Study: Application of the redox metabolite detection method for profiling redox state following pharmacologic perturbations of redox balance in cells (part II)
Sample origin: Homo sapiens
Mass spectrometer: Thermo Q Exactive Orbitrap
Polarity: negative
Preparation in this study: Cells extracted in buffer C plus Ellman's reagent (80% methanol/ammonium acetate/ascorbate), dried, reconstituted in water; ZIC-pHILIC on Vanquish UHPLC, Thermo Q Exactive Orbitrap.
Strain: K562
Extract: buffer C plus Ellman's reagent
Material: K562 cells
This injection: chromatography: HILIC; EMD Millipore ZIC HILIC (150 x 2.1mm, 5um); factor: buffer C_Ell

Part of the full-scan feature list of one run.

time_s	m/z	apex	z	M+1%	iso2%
110	275.979	8.0e5	-	-	-
110	818.973	7.3e5	-	-	-
110	806.596	7.1e5	1	43	-
110	290.991	6.8e5	-	-	-
110	271.228	4.6e5	-	-	-
110	435.253	3.9e5	-	-	-
110	336.013	3.8e5	-	-	-
110	138.020	3.7e5	-	-	-
110	354.102	3.5e5	-	-	-
110	209.987	3.5e5	-	-	-
110	233.155	3.5e5	-	-	-
110	259.985	3.4e5	-	-	-
110	223.028	3.0e5	-	-	-
110	322.997	3.0e5	-	-	-
110	293.645	2.8e5	2	54	-
110	522.922	2.6e5	-	-	-
110	251.013	2.5e5	-	-	-
110	597.306	2.3e5	-	-	-
110	437.268	2.3e5	-	-	-
110	522.284	2.3e5	-	-	-
110	336.002	2.1e5	-	-	-
110	524.300	2.0e5	-	-	-
110	426.987	2.0e5	-	-	-
110	335.223	1.8e5	-	-	-
110	420.034	1.7e5	-	-	-
110	244.998	1.7e5	-	-	-
110	407.166	1.6e5	-	-	-
110	334.982	1.5e5	-	-	-
110	239.202	1.5e5	-	-	-
110	235.134	1.2e5	-	-	-
112	584.358	9.6e5	1	35	-
112	349.978	7.8e5	-	-	-
112	700.533	3.5e5	-	-	-
112	805.583	3.0e5	-	-	-
112	332.975	2.8e5	-	-	-
112	236.484	2.6e5	-	-	-
112	331.143	2.1e5	-	-	-
112	464.315	2.1e5	-	-	-
112	395.166	2.0e5	-	-	-
112	503.973	1.5e5	-	-	-
